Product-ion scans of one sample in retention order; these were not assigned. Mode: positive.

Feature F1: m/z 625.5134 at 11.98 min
• Peak: 347.2162, Intensity: 999
• Peak: 348.2233, Intensity: 207
• Peak: 623.5148, Intensity: 166
• Peak: 622.3751, Intensity: 81
• Peak: 365.3588, Intensity: 80
• Peak: 623.4675, Intensity: 77
• Peak: 335.2144, Intensity: 71
• Peak: 622.6295, Intensity: 71
• Peak: 355.0663, Intensity: 66
• Peak: 221.1796, Intensity: 64
• Peak: 223.0591, Intensity: 62
• Peak: 320.2819, Intensity: 62
• Peak: 349.2221, Intensity: 56
• Peak: 569.2560, Intensity: 56
• Peak: 350.7237, Intensity: 48
• Peak: 625.5181, Intensity: 48
• Peak: 225.0376, Intensity: 45
• Peak: 496.4870, Intensity: 45

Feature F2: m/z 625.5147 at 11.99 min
• Peak: 347.2198, Intensity: 999
• Peak: 348.2230, Intensity: 197
• Peak: 625.5087, Intensity: 116
• Peak: 285.0085, Intensity: 111
• Peak: 235.1299, Intensity: 93
• Peak: 356.0691, Intensity: 57
• Peak: 349.3341, Intensity: 52
• Peak: 350.2332, Intensity: 48
• Peak: 284.1566, Intensity: 46
• Peak: 349.2268, Intensity: 44
• Peak: 226.0383, Intensity: 43
• Peak: 435.3880, Intensity: 43
• Peak: 460.3848, Intensity: 43
• Peak: 431.2494, Intensity: 41
• Peak: 623.5295, Intensity: 38
• Peak: 605.4469, Intensity: 36
• Peak: 515.5009, Intensity: 33
• Peak: 622.5157, Intensity: 33

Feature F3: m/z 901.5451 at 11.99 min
• Peak: 901.5500, Intensity: 999
• Peak: 883.5364, Intensity: 393
• Peak: 661.3110, Intensity: 155
• Peak: 591.2566, Intensity: 143
• Peak: 884.5531, Intensity: 121
• Peak: 898.5847, Intensity: 117
• Peak: 264.0979, Intensity: 99
• Peak: 533.3190, Intensity: 93
• Peak: 321.2753, Intensity: 87
• Peak: 531.2755, Intensity: 82
• Peak: 662.2957, Intensity: 71
• Peak: 743.3298, Intensity: 63
• Peak: 899.9019, Intensity: 62
• Peak: 431.4085, Intensity: 61
• Peak: 575.0617, Intensity: 61
• Peak: 843.5024, Intensity: 59
• Peak: 373.2551, Intensity: 58
• Peak: 585.3612, Intensity: 57

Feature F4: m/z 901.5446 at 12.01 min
• Peak: 901.5543, Intensity: 999
• Peak: 884.5355, Intensity: 464
• Peak: 883.5222, Intensity: 260
• Peak: 591.2743, Intensity: 158
• Peak: 661.2984, Intensity: 158
• Peak: 885.5518, Intensity: 132
• Peak: 842.0413, Intensity: 94
• Peak: 231.1547, Intensity: 91
• Peak: 832.7002, Intensity: 91
• Peak: 899.5770, Intensity: 89
• Peak: 841.5187, Intensity: 88
• Peak: 873.5591, Intensity: 88
• Peak: 594.2589, Intensity: 87
• Peak: 899.6759, Intensity: 82
• Peak: 593.2730, Intensity: 77
• Peak: 898.3792, Intensity: 73
• Peak: 519.2400, Intensity: 70
• Peak: 515.2277, Intensity: 69

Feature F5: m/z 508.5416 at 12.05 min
• Peak: 508.5396, Intensity: 999
• Peak: 506.4622, Intensity: 72
• Peak: 284.2977, Intensity: 71
• Peak: 246.1573, Intensity: 43
• Peak: 238.1620, Intensity: 39
• Peak: 308.8107, Intensity: 38
• Peak: 319.7952, Intensity: 37
• Peak: 404.7975, Intensity: 37
• Peak: 354.3772, Intensity: 33
• Peak: 261.1303, Intensity: 31
• Peak: 448.4626, Intensity: 31
• Peak: 363.7818, Intensity: 27
• Peak: 201.9171, Intensity: 27
• Peak: 408.8304, Intensity: 26
• Peak: 475.4639, Intensity: 26
• Peak: 496.1378, Intensity: 24
• Peak: 364.7917, Intensity: 22
• Peak: 381.7831, Intensity: 19

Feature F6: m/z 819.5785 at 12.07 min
• Peak: 706.5329, Intensity: 999
• Peak: 507.4005, Intensity: 488
• Peak: 817.5211, Intensity: 472
• Peak: 599.4935, Intensity: 385
• Peak: 434.2538, Intensity: 381
• Peak: 707.5184, Intensity: 381
• Peak: 783.4809, Intensity: 362
• Peak: 618.4047, Intensity: 346
• Peak: 765.4536, Intensity: 346
• Peak: 764.5391, Intensity: 338
• Peak: 817.6176, Intensity: 322
• Peak: 214.1521, Intensity: 318
• Peak: 706.6450, Intensity: 307
• Peak: 521.4232, Intensity: 299
• Peak: 713.4172, Intensity: 295
• Peak: 274.0456, Intensity: 287
• Peak: 788.6409, Intensity: 283
• Peak: 376.2783, Intensity: 279

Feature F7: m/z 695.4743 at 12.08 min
• Peak: 523.4709, Intensity: 999
• Peak: 597.4821, Intensity: 369
• Peak: 524.4769, Intensity: 331
• Peak: 299.2582, Intensity: 312
• Peak: 575.5126, Intensity: 296
• Peak: 599.5010, Intensity: 185
• Peak: 577.5157, Intensity: 144
• Peak: 578.5274, Intensity: 137
• Peak: 525.4855, Intensity: 133
• Peak: 576.5004, Intensity: 133
• Peak: 598.4872, Intensity: 97
• Peak: 693.4530, Intensity: 92
• Peak: 271.2245, Intensity: 78
• Peak: 243.2300, Intensity: 73
• Peak: 471.2285, Intensity: 69
• Peak: 693.6268, Intensity: 69
• Peak: 429.2245, Intensity: 64
• Peak: 439.3320, Intensity: 62

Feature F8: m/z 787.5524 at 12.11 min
• Peak: 184.0739, Intensity: 999
• Peak: 195.0027, Intensity: 730
• Peak: 613.4828, Intensity: 609
• Peak: 784.2170, Intensity: 372
• Peak: 614.4772, Intensity: 273
• Peak: 656.8523, Intensity: 247
• Peak: 615.5014, Intensity: 239
• Peak: 739.4358, Intensity: 237
• Peak: 593.5498, Intensity: 205
• Peak: 523.4652, Intensity: 203
• Peak: 541.4099, Intensity: 195
• Peak: 177.0180, Intensity: 183
• Peak: 611.4850, Intensity: 181
• Peak: 768.6870, Intensity: 175
• Peak: 783.8645, Intensity: 175
• Peak: 666.5815, Intensity: 173
• Peak: 214.1295, Intensity: 171
• Peak: 209.1008, Intensity: 167

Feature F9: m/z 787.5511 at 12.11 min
• Peak: 184.0733, Intensity: 999
• Peak: 195.0048, Intensity: 289
• Peak: 743.5078, Intensity: 261
• Peak: 741.4378, Intensity: 208
• Peak: 783.8528, Intensity: 178
• Peak: 784.1943, Intensity: 150
• Peak: 594.5531, Intensity: 138
• Peak: 616.4924, Intensity: 131
• Peak: 593.5590, Intensity: 120
• Peak: 328.3224, Intensity: 105
• Peak: 785.4917, Intensity: 105
• Peak: 785.1602, Intensity: 103
• Peak: 613.4734, Intensity: 101
• Peak: 785.6301, Intensity: 101
• Peak: 784.5247, Intensity: 97
• Peak: 592.5244, Intensity: 96
• Peak: 533.2969, Intensity: 90
• Peak: 599.4338, Intensity: 86

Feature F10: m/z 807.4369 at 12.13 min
• Peak: 739.4487, Intensity: 999
• Peak: 740.4525, Intensity: 425
• Peak: 198.9726, Intensity: 132
• Peak: 741.4642, Intensity: 94
• Peak: 256.9613, Intensity: 81
• Peak: 684.1283, Intensity: 44
• Peak: 625.5248, Intensity: 44
• Peak: 270.9779, Intensity: 42
• Peak: 572.7512, Intensity: 37
• Peak: 742.4438, Intensity: 37
• Peak: 805.4056, Intensity: 36
• Peak: 803.8765, Intensity: 35
• Peak: 475.2435, Intensity: 33
• Peak: 784.5357, Intensity: 33
• Peak: 787.4402, Intensity: 32
• Peak: 226.9553, Intensity: 32

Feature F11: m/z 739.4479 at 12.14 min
• Peak: 739.4460, Intensity: 999
• Peak: 198.9762, Intensity: 297
• Peak: 599.4907, Intensity: 78
• Peak: 475.2513, Intensity: 72
• Peak: 497.2285, Intensity: 66
• Peak: 194.9996, Intensity: 46
• Peak: 199.9775, Intensity: 28
• Peak: 216.9908, Intensity: 26
• Peak: 623.4966, Intensity: 24
• Peak: 721.1292, Intensity: 24
• Peak: 724.9969, Intensity: 22
• Peak: 399.8894, Intensity: 20
• Peak: 199.0366, Intensity: 18
• Peak: 696.3764, Intensity: 18
• Peak: 410.7617, Intensity: 18
• Peak: 423.1848, Intensity: 18
• Peak: 564.4659, Intensity: 18
• Peak: 200.9724, Intensity: 17

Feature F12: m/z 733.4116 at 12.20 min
• Peak: 664.6245, Intensity: 999
• Peak: 665.6292, Intensity: 408
• Peak: 442.1701, Intensity: 255
• Peak: 263.0765, Intensity: 242
• Peak: 589.5246, Intensity: 221
• Peak: 204.0847, Intensity: 211
• Peak: 353.2541, Intensity: 211
• Peak: 451.1410, Intensity: 204
• Peak: 651.3546, Intensity: 204
• Peak: 651.8071, Intensity: 198
• Peak: 370.1924, Intensity: 195
• Peak: 186.0754, Intensity: 193
• Peak: 192.9684, Intensity: 191
• Peak: 261.0397, Intensity: 189
• Peak: 719.5455, Intensity: 189
• Peak: 601.5848, Intensity: 185
• Peak: 542.3462, Intensity: 170
• Peak: 714.3989, Intensity: 166

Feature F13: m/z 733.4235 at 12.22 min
• Peak: 733.4311, Intensity: 999
• Peak: 664.6232, Intensity: 709
• Peak: 665.6299, Intensity: 698
• Peak: 509.2134, Intensity: 315
• Peak: 285.0658, Intensity: 279
• Peak: 683.6494, Intensity: 271
• Peak: 682.6336, Intensity: 260
• Peak: 647.2060, Intensity: 237
• Peak: 612.3061, Intensity: 231
• Peak: 232.1330, Intensity: 218
• Peak: 639.0676, Intensity: 216
• Peak: 677.4139, Intensity: 214
• Peak: 312.3278, Intensity: 209
• Peak: 632.5501, Intensity: 201
• Peak: 261.0347, Intensity: 197
• Peak: 607.1192, Intensity: 197
• Peak: 637.0743, Intensity: 197
• Peak: 667.6222, Intensity: 190

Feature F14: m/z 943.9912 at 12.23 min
• Peak: 943.9814, Intensity: 999
• Peak: 682.6240, Intensity: 159
• Peak: 772.6376, Intensity: 131
• Peak: 307.9377, Intensity: 128
• Peak: 907.2339, Intensity: 127
• Peak: 342.0843, Intensity: 123
• Peak: 297.2461, Intensity: 120
• Peak: 658.6577, Intensity: 120
• Peak: 781.5822, Intensity: 116
• Peak: 927.5071, Intensity: 115
• Peak: 650.6143, Intensity: 114
• Peak: 618.5439, Intensity: 110
• Peak: 552.5093, Intensity: 103
• Peak: 676.7130, Intensity: 102
• Peak: 670.0115, Intensity: 100
• Peak: 740.2658, Intensity: 100
• Peak: 427.9261, Intensity: 99
• Peak: 522.2269, Intensity: 99

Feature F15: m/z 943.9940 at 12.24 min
• Peak: 943.9927, Intensity: 999
• Peak: 594.3560, Intensity: 158
• Peak: 847.4952, Intensity: 130
• Peak: 926.6668, Intensity: 127
• Peak: 702.6032, Intensity: 123
• Peak: 771.5850, Intensity: 121
• Peak: 741.0869, Intensity: 120
• Peak: 321.2049, Intensity: 114
• Peak: 575.6074, Intensity: 114
• Peak: 577.5648, Intensity: 113
• Peak: 928.4132, Intensity: 110
• Peak: 738.0137, Intensity: 109
• Peak: 876.9133, Intensity: 106
• Peak: 489.2168, Intensity: 100
• Peak: 785.2513, Intensity: 100
• Peak: 603.7237, Intensity: 99
• Peak: 654.1004, Intensity: 98
• Peak: 367.3175, Intensity: 94

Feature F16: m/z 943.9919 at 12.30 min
• Peak: 943.9875, Intensity: 999
• Peak: 232.9283, Intensity: 133
• Peak: 880.7716, Intensity: 83
• Peak: 813.4741, Intensity: 78
• Peak: 248.8936, Intensity: 77
• Peak: 290.9275, Intensity: 75
• Peak: 190.0481, Intensity: 74
• Peak: 220.8586, Intensity: 69
• Peak: 722.5108, Intensity: 69
• Peak: 731.0311, Intensity: 68
• Peak: 745.8851, Intensity: 67
• Peak: 631.7244, Intensity: 67
• Peak: 431.0886, Intensity: 65
• Peak: 595.1282, Intensity: 63
• Peak: 748.6349, Intensity: 63
• Peak: 854.7352, Intensity: 63
• Peak: 284.9179, Intensity: 62
• Peak: 662.6329, Intensity: 62

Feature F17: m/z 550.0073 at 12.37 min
• Peak: 441.4878, Intensity: 999
• Peak: 447.8147, Intensity: 916
• Peak: 507.4063, Intensity: 908
• Peak: 369.3463, Intensity: 855
• Peak: 337.1080, Intensity: 848
• Peak: 410.7115, Intensity: 772
• Peak: 361.8569, Intensity: 757
• Peak: 392.3209, Intensity: 757
• Peak: 394.4620, Intensity: 749
• Peak: 422.0695, Intensity: 741
• Peak: 507.1808, Intensity: 741
• Peak: 401.2303, Intensity: 726
• Peak: 401.3735, Intensity: 726
• Peak: 371.2909, Intensity: 711
• Peak: 300.9889, Intensity: 704
• Peak: 421.5152, Intensity: 696
• Peak: 396.8067, Intensity: 681
• Peak: 423.3486, Intensity: 659

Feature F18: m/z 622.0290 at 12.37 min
• Peak: 622.0306, Intensity: 999
• Peak: 539.9982, Intensity: 171
• Peak: 353.7177, Intensity: 120
• Peak: 558.0110, Intensity: 97
• Peak: 571.8290, Intensity: 97
• Peak: 427.7413, Intensity: 96
• Peak: 358.8806, Intensity: 87
• Peak: 539.3912, Intensity: 87
• Peak: 497.6903, Intensity: 85
• Peak: 533.6644, Intensity: 83
• Peak: 561.1022, Intensity: 83
• Peak: 483.9550, Intensity: 82
• Peak: 459.3797, Intensity: 81
• Peak: 420.8406, Intensity: 73
• Peak: 256.9253, Intensity: 71
• Peak: 473.2601, Intensity: 71
• Peak: 230.8727, Intensity: 66
• Peak: 324.9442, Intensity: 66

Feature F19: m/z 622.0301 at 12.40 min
• Peak: 622.0317, Intensity: 999
• Peak: 440.7126, Intensity: 166
• Peak: 428.9016, Intensity: 163
• Peak: 577.7020, Intensity: 156
• Peak: 462.2702, Intensity: 154
• Peak: 524.8777, Intensity: 150
• Peak: 537.1595, Intensity: 140
• Peak: 456.8375, Intensity: 129
• Peak: 353.9556, Intensity: 126
• Peak: 461.9757, Intensity: 122
• Peak: 427.6758, Intensity: 119
• Peak: 469.1751, Intensity: 119
• Peak: 526.4791, Intensity: 115
• Peak: 539.9942, Intensity: 112
• Peak: 417.2322, Intensity: 106
• Peak: 407.7869, Intensity: 105
• Peak: 422.6739, Intensity: 100
• Peak: 214.9128, Intensity: 96

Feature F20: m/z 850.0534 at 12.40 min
• Peak: 808.0027, Intensity: 999
• Peak: 605.2192, Intensity: 171
• Peak: 743.7901, Intensity: 137
• Peak: 557.4023, Intensity: 127
• Peak: 591.7228, Intensity: 127
• Peak: 275.9394, Intensity: 124
• Peak: 433.8440, Intensity: 124
• Peak: 654.3797, Intensity: 120
• Peak: 691.5063, Intensity: 118
• Peak: 506.3085, Intensity: 117
• Peak: 736.2786, Intensity: 111
• Peak: 585.2609, Intensity: 107
• Peak: 809.0162, Intensity: 105
• Peak: 614.4017, Intensity: 95
• Peak: 562.6187, Intensity: 93
• Peak: 564.9575, Intensity: 93
• Peak: 597.4896, Intensity: 93
• Peak: 782.6823, Intensity: 92

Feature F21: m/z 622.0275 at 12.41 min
• Peak: 622.0289, Intensity: 999
• Peak: 477.9955, Intensity: 126
• Peak: 472.7037, Intensity: 105
• Peak: 432.7589, Intensity: 102
• Peak: 437.0965, Intensity: 91
• Peak: 539.9944, Intensity: 90
• Peak: 424.3951, Intensity: 89
• Peak: 449.8035, Intensity: 88
• Peak: 507.4562, Intensity: 85
• Peak: 597.1265, Intensity: 85
• Peak: 462.8595, Intensity: 80
• Peak: 498.2427, Intensity: 80
• Peak: 497.8339, Intensity: 78
• Peak: 458.7590, Intensity: 71
• Peak: 558.0153, Intensity: 64
• Peak: 437.9030, Intensity: 62
• Peak: 258.9267, Intensity: 60
• Peak: 457.3012, Intensity: 60

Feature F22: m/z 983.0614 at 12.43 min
• Peak: 922.0109, Intensity: 999
• Peak: 923.0172, Intensity: 226
• Peak: 720.2520, Intensity: 129
• Peak: 782.5928, Intensity: 94
• Peak: 914.7841, Intensity: 94
• Peak: 612.7810, Intensity: 92
• Peak: 751.8884, Intensity: 92
• Peak: 924.0126, Intensity: 92
• Peak: 598.8113, Intensity: 88
• Peak: 331.0750, Intensity: 85
• Peak: 800.6831, Intensity: 80
• Peak: 803.8670, Intensity: 77
• Peak: 813.6590, Intensity: 75
• Peak: 677.9705, Intensity: 72
• Peak: 740.8496, Intensity: 69
• Peak: 748.1283, Intensity: 60
• Peak: 929.6314, Intensity: 58
• Peak: 577.0120, Intensity: 56

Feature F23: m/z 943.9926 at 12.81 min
• Peak: 943.9930, Intensity: 999
• Peak: 498.4832, Intensity: 132
• Peak: 702.3378, Intensity: 114
• Peak: 413.9301, Intensity: 110
• Peak: 769.8445, Intensity: 110
• Peak: 710.8944, Intensity: 89
• Peak: 642.6566, Intensity: 84
• Peak: 560.5639, Intensity: 76
• Peak: 834.0930, Intensity: 76
• Peak: 745.8972, Intensity: 72
• Peak: 621.8605, Intensity: 70
• Peak: 460.8000, Intensity: 67
• Peak: 913.3268, Intensity: 67
• Peak: 344.8421, Intensity: 65
• Peak: 672.7421, Intensity: 58
• Peak: 717.8467, Intensity: 55
• Peak: 433.9970, Intensity: 53
• Peak: 690.9554, Intensity: 53

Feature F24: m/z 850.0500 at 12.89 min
• Peak: 808.0043, Intensity: 999
• Peak: 810.0092, Intensity: 231
• Peak: 809.0123, Intensity: 198
• Peak: 675.9742, Intensity: 127
• Peak: 560.8486, Intensity: 118
• Peak: 598.7488, Intensity: 101
• Peak: 646.7847, Intensity: 100
• Peak: 655.9804, Intensity: 97
• Peak: 523.9637, Intensity: 92
• Peak: 675.8970, Intensity: 88
• Peak: 697.9430, Intensity: 86
• Peak: 450.9004, Intensity: 85
• Peak: 674.7762, Intensity: 80
• Peak: 612.0024, Intensity: 72
• Peak: 720.7533, Intensity: 72
• Peak: 563.1733, Intensity: 62
• Peak: 599.7817, Intensity: 62
• Peak: 806.0092, Intensity: 61

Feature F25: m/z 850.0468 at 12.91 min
• Peak: 807.9995, Intensity: 999
• Peak: 663.7521, Intensity: 145
• Peak: 809.9999, Intensity: 138
• Peak: 809.0276, Intensity: 99
• Peak: 517.9481, Intensity: 87
• Peak: 190.0784, Intensity: 84
• Peak: 518.8817, Intensity: 84
• Peak: 634.6800, Intensity: 83
• Peak: 647.1075, Intensity: 76
• Peak: 475.2055, Intensity: 74
• Peak: 593.0208, Intensity: 67
• Peak: 655.9893, Intensity: 65
• Peak: 833.5897, Intensity: 65
• Peak: 503.7726, Intensity: 62
• Peak: 572.0522, Intensity: 60
• Peak: 655.9568, Intensity: 60
• Peak: 563.9645, Intensity: 55
• Peak: 761.7579, Intensity: 55

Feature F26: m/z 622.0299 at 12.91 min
• Peak: 622.0316, Intensity: 999
• Peak: 584.1386, Intensity: 169
• Peak: 463.1922, Intensity: 159
• Peak: 568.7908, Intensity: 159
• Peak: 597.2610, Intensity: 150
• Peak: 558.0168, Intensity: 142
• Peak: 213.0712, Intensity: 124
• Peak: 430.9347, Intensity: 119
• Peak: 455.0813, Intensity: 116
• Peak: 256.9440, Intensity: 114
• Peak: 431.3968, Intensity: 109
• Peak: 602.8958, Intensity: 109
• Peak: 518.0145, Intensity: 94
• Peak: 212.9093, Intensity: 91
• Peak: 310.9789, Intensity: 91
• Peak: 333.1573, Intensity: 89
• Peak: 428.9056, Intensity: 88
• Peak: 477.9783, Intensity: 83

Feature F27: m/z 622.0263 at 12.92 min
• Peak: 622.0325, Intensity: 999
• Peak: 540.0033, Intensity: 150
• Peak: 541.0103, Intensity: 120
• Peak: 476.0186, Intensity: 107
• Peak: 393.9586, Intensity: 101
• Peak: 477.9800, Intensity: 92
• Peak: 403.9976, Intensity: 91
• Peak: 490.2100, Intensity: 85
• Peak: 388.9090, Intensity: 76
• Peak: 405.0316, Intensity: 76
• Peak: 374.9658, Intensity: 75
• Peak: 416.9665, Intensity: 61
• Peak: 534.9512, Intensity: 51
• Peak: 292.9205, Intensity: 50
• Peak: 388.8398, Intensity: 49
• Peak: 558.0204, Intensity: 30

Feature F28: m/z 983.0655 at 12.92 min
• Peak: 922.0156, Intensity: 999
• Peak: 664.7179, Intensity: 173
• Peak: 923.0371, Intensity: 172
• Peak: 923.0015, Intensity: 164
• Peak: 406.8920, Intensity: 138
• Peak: 656.7325, Intensity: 131
• Peak: 337.0987, Intensity: 125
• Peak: 612.9481, Intensity: 112
• Peak: 922.1827, Intensity: 110
• Peak: 860.3904, Intensity: 97
• Peak: 860.8972, Intensity: 97
• Peak: 753.6262, Intensity: 96
• Peak: 464.9630, Intensity: 94
• Peak: 690.8893, Intensity: 94
• Peak: 533.0864, Intensity: 93
• Peak: 894.9638, Intensity: 87
• Peak: 469.7731, Intensity: 65
• Peak: 924.0347, Intensity: 64

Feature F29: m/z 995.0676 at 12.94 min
• Peak: 922.0095, Intensity: 999
• Peak: 923.0259, Intensity: 356
• Peak: 414.9450, Intensity: 212
• Peak: 706.8745, Intensity: 179
• Peak: 480.8779, Intensity: 166
• Peak: 921.0992, Intensity: 155
• Peak: 838.5332, Intensity: 122
• Peak: 805.5150, Intensity: 113
• Peak: 817.5766, Intensity: 111
• Peak: 924.0029, Intensity: 106
• Peak: 863.0189, Intensity: 99
• Peak: 642.8885, Intensity: 91
• Peak: 747.6176, Intensity: 91
• Peak: 732.5050, Intensity: 90
• Peak: 705.2048, Intensity: 80
• Peak: 969.3082, Intensity: 80
• Peak: 651.7623, Intensity: 75
• Peak: 670.9070, Intensity: 69

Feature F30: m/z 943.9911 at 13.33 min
• Peak: 943.9927, Intensity: 999
• Peak: 658.7126, Intensity: 118
• Peak: 663.7581, Intensity: 105
• Peak: 821.9255, Intensity: 105
• Peak: 303.2231, Intensity: 97
• Peak: 629.7821, Intensity: 92
• Peak: 875.2426, Intensity: 88
• Peak: 724.9757, Intensity: 79
• Peak: 592.8093, Intensity: 74
• Peak: 707.8561, Intensity: 70
• Peak: 604.9878, Intensity: 66
• Peak: 616.0342, Intensity: 66
• Peak: 656.6019, Intensity: 58
• Peak: 801.5066, Intensity: 55
• Peak: 825.6761, Intensity: 54
• Peak: 600.9756, Intensity: 51
• Peak: 792.7573, Intensity: 51
• Peak: 769.8293, Intensity: 47

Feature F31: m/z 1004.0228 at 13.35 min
• Peak: 943.9892, Intensity: 999
• Peak: 945.0022, Intensity: 183
• Peak: 567.5210, Intensity: 146
• Peak: 463.8967, Intensity: 143
• Peak: 944.0908, Intensity: 133
• Peak: 201.9327, Intensity: 124
• Peak: 944.1301, Intensity: 122
• Peak: 620.8454, Intensity: 113
• Peak: 658.7245, Intensity: 97
• Peak: 834.6292, Intensity: 94
• Peak: 945.2602, Intensity: 89
• Peak: 729.5601, Intensity: 88
• Peak: 784.9817, Intensity: 88
• Peak: 683.9697, Intensity: 81
• Peak: 870.7321, Intensity: 81
• Peak: 874.6537, Intensity: 76
• Peak: 527.0556, Intensity: 69
• Peak: 662.6802, Intensity: 54

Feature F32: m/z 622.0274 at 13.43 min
• Peak: 622.0323, Intensity: 999
• Peak: 558.0181, Intensity: 134
• Peak: 540.0082, Intensity: 115
• Peak: 274.9270, Intensity: 82
• Peak: 376.8955, Intensity: 79
• Peak: 457.8460, Intensity: 75
• Peak: 477.9811, Intensity: 71
• Peak: 440.0222, Intensity: 66
• Peak: 475.9967, Intensity: 63
• Peak: 478.0834, Intensity: 60
• Peak: 478.8856, Intensity: 60
• Peak: 489.7243, Intensity: 60
• Peak: 502.7878, Intensity: 59
• Peak: 528.0089, Intensity: 59
• Peak: 418.7891, Intensity: 56
• Peak: 354.8440, Intensity: 55
• Peak: 431.0376, Intensity: 55
• Peak: 608.9916, Intensity: 47

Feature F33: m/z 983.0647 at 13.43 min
• Peak: 922.0145, Intensity: 999
• Peak: 923.0059, Intensity: 242
• Peak: 922.0840, Intensity: 108
• Peak: 922.2405, Intensity: 91
• Peak: 338.1027, Intensity: 87
• Peak: 795.2560, Intensity: 80
• Peak: 451.1133, Intensity: 78
• Peak: 765.0557, Intensity: 74
• Peak: 726.3604, Intensity: 72
• Peak: 630.7309, Intensity: 69
• Peak: 773.6444, Intensity: 68
• Peak: 226.9750, Intensity: 61
• Peak: 706.6620, Intensity: 57
• Peak: 590.8010, Intensity: 52
• Peak: 769.7150, Intensity: 50
• Peak: 631.8629, Intensity: 47
• Peak: 937.9609, Intensity: 46
• Peak: 417.4175, Intensity: 45

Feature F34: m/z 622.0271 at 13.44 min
• Peak: 622.0296, Intensity: 999
• Peak: 415.9686, Intensity: 190
• Peak: 466.7061, Intensity: 120
• Peak: 540.0147, Intensity: 114
• Peak: 499.9955, Intensity: 102
• Peak: 558.0133, Intensity: 102
• Peak: 387.9826, Intensity: 99
• Peak: 558.0458, Intensity: 99
• Peak: 167.9360, Intensity: 94
• Peak: 393.9593, Intensity: 84
• Peak: 591.8030, Intensity: 81
• Peak: 292.9041, Intensity: 80
• Peak: 336.0682, Intensity: 80
• Peak: 433.8616, Intensity: 78
• Peak: 540.9863, Intensity: 75
• Peak: 331.9535, Intensity: 74
• Peak: 351.9568, Intensity: 72
• Peak: 489.0152, Intensity: 72

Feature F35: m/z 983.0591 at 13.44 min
• Peak: 922.0117, Intensity: 999
• Peak: 923.0129, Intensity: 414
• Peak: 670.3677, Intensity: 153
• Peak: 610.9532, Intensity: 137
• Peak: 207.0275, Intensity: 135
• Peak: 635.8293, Intensity: 122
• Peak: 604.7772, Intensity: 121
• Peak: 635.0132, Intensity: 119
• Peak: 740.0607, Intensity: 110
• Peak: 924.0080, Intensity: 97
• Peak: 834.6285, Intensity: 95
• Peak: 944.0032, Intensity: 94
• Peak: 609.3513, Intensity: 92
• Peak: 803.1575, Intensity: 86
• Peak: 785.2326, Intensity: 85
• Peak: 634.7292, Intensity: 81
• Peak: 858.7258, Intensity: 81
• Peak: 637.6915, Intensity: 79

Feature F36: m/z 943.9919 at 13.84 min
• Peak: 943.9911, Intensity: 999
• Peak: 498.5064, Intensity: 109
• Peak: 706.7675, Intensity: 89
• Peak: 650.8091, Intensity: 82
• Peak: 665.6716, Intensity: 78
• Peak: 239.1249, Intensity: 74
• Peak: 600.6642, Intensity: 71
• Peak: 670.8904, Intensity: 67
• Peak: 720.8872, Intensity: 62
• Peak: 586.7765, Intensity: 61
• Peak: 931.5299, Intensity: 61
• Peak: 397.4181, Intensity: 57
• Peak: 558.9098, Intensity: 57
• Peak: 922.0296, Intensity: 55
• Peak: 762.2635, Intensity: 53
• Peak: 722.7090, Intensity: 52
• Peak: 706.6649, Intensity: 51
• Peak: 770.8177, Intensity: 49

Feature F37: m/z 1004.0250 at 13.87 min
• Peak: 944.0030, Intensity: 999
• Peak: 991.3755, Intensity: 323
• Peak: 489.4064, Intensity: 164
• Peak: 881.9613, Intensity: 152
• Peak: 650.9904, Intensity: 148
• Peak: 519.9872, Intensity: 130
• Peak: 249.1100, Intensity: 125
• Peak: 835.9940, Intensity: 111
• Peak: 743.1016, Intensity: 105
• Peak: 829.9921, Intensity: 105
• Peak: 754.7432, Intensity: 99
• Peak: 725.2885, Intensity: 96
• Peak: 678.8906, Intensity: 84
• Peak: 610.7641, Intensity: 82
• Peak: 781.0085, Intensity: 79
• Peak: 745.5226, Intensity: 76
• Peak: 944.9872, Intensity: 74
• Peak: 833.2568, Intensity: 73

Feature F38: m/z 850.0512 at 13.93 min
• Peak: 808.0018, Intensity: 999
• Peak: 554.0088, Intensity: 129
• Peak: 699.9821, Intensity: 119
• Peak: 250.9347, Intensity: 110
• Peak: 583.9758, Intensity: 103
• Peak: 536.7003, Intensity: 101
• Peak: 808.9845, Intensity: 97
• Peak: 607.7780, Intensity: 94
• Peak: 809.0264, Intensity: 94
• Peak: 511.8556, Intensity: 93
• Peak: 804.9538, Intensity: 90
• Peak: 810.0466, Intensity: 89
• Peak: 604.7596, Intensity: 80
• Peak: 495.8559, Intensity: 74
• Peak: 404.6660, Intensity: 70
• Peak: 732.8343, Intensity: 66
• Peak: 675.9819, Intensity: 63
• Peak: 662.7083, Intensity: 61

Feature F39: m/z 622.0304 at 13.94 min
• Peak: 622.0306, Intensity: 999
• Peak: 558.0164, Intensity: 287
• Peak: 285.9383, Intensity: 178
• Peak: 432.7389, Intensity: 159
• Peak: 393.9693, Intensity: 152
• Peak: 426.0440, Intensity: 144
• Peak: 483.8941, Intensity: 131
• Peak: 331.9525, Intensity: 130
• Peak: 406.0086, Intensity: 127
• Peak: 374.9333, Intensity: 115
• Peak: 396.9034, Intensity: 110
• Peak: 475.9877, Intensity: 110
• Peak: 324.1333, Intensity: 108
• Peak: 457.9922, Intensity: 108
• Peak: 267.9437, Intensity: 100
• Peak: 338.1971, Intensity: 99
• Peak: 451.9281, Intensity: 93
• Peak: 384.9831, Intensity: 87

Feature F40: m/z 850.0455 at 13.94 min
• Peak: 807.9965, Intensity: 999
• Peak: 808.9921, Intensity: 145
• Peak: 810.0002, Intensity: 130
• Peak: 662.8585, Intensity: 109
• Peak: 530.9214, Intensity: 94
• Peak: 562.6146, Intensity: 87
• Peak: 699.6201, Intensity: 87
• Peak: 254.9736, Intensity: 85
• Peak: 731.3805, Intensity: 81
• Peak: 492.8879, Intensity: 79
• Peak: 332.0062, Intensity: 76
• Peak: 532.2494, Intensity: 74
• Peak: 466.7513, Intensity: 73
• Peak: 659.8388, Intensity: 72
• Peak: 809.0405, Intensity: 71
• Peak: 654.8068, Intensity: 67
• Peak: 645.0070, Intensity: 62
• Peak: 680.7386, Intensity: 62

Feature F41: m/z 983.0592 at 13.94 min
• Peak: 922.0177, Intensity: 999
• Peak: 923.0258, Intensity: 561
• Peak: 820.0107, Intensity: 175
• Peak: 922.4033, Intensity: 162
• Peak: 188.0327, Intensity: 134
• Peak: 598.9212, Intensity: 134
• Peak: 644.6973, Intensity: 127
• Peak: 979.9796, Intensity: 125
• Peak: 683.1816, Intensity: 123
• Peak: 943.9879, Intensity: 121
• Peak: 923.9872, Intensity: 119
• Peak: 782.7769, Intensity: 115
• Peak: 825.0091, Intensity: 115
• Peak: 723.8882, Intensity: 105
• Peak: 678.6090, Intensity: 103
• Peak: 231.1015, Intensity: 101
• Peak: 748.7258, Intensity: 95
• Peak: 821.9856, Intensity: 82

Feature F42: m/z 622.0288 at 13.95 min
• Peak: 622.0323, Intensity: 999
• Peak: 540.0067, Intensity: 126
• Peak: 333.9533, Intensity: 100
• Peak: 415.8711, Intensity: 99
• Peak: 510.7784, Intensity: 87
• Peak: 530.1800, Intensity: 85
• Peak: 236.9532, Intensity: 82
• Peak: 250.0505, Intensity: 80
• Peak: 272.9897, Intensity: 76
• Peak: 442.0987, Intensity: 74
• Peak: 488.7758, Intensity: 62
• Peak: 338.3049, Intensity: 51
• Peak: 446.8492, Intensity: 51
• Peak: 575.0939, Intensity: 47
• Peak: 615.9953, Intensity: 42
• Peak: 337.1978, Intensity: 41
• Peak: 477.9661, Intensity: 35
• Peak: 417.0817, Intensity: 31

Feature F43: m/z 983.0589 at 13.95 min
• Peak: 922.0024, Intensity: 999
• Peak: 923.0179, Intensity: 392
• Peak: 922.0656, Intensity: 292
• Peak: 924.0014, Intensity: 151
• Peak: 392.4258, Intensity: 131
• Peak: 659.7762, Intensity: 126
• Peak: 873.1044, Intensity: 125
• Peak: 601.8123, Intensity: 115
• Peak: 628.9837, Intensity: 111
• Peak: 740.6791, Intensity: 110
• Peak: 882.7516, Intensity: 91
• Peak: 566.6611, Intensity: 86
• Peak: 752.6283, Intensity: 85
• Peak: 578.9498, Intensity: 80
• Peak: 783.5416, Intensity: 76
• Peak: 828.5778, Intensity: 71
• Peak: 708.7001, Intensity: 57
• Peak: 419.3387, Intensity: 55

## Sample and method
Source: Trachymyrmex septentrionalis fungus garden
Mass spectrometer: maXis
Study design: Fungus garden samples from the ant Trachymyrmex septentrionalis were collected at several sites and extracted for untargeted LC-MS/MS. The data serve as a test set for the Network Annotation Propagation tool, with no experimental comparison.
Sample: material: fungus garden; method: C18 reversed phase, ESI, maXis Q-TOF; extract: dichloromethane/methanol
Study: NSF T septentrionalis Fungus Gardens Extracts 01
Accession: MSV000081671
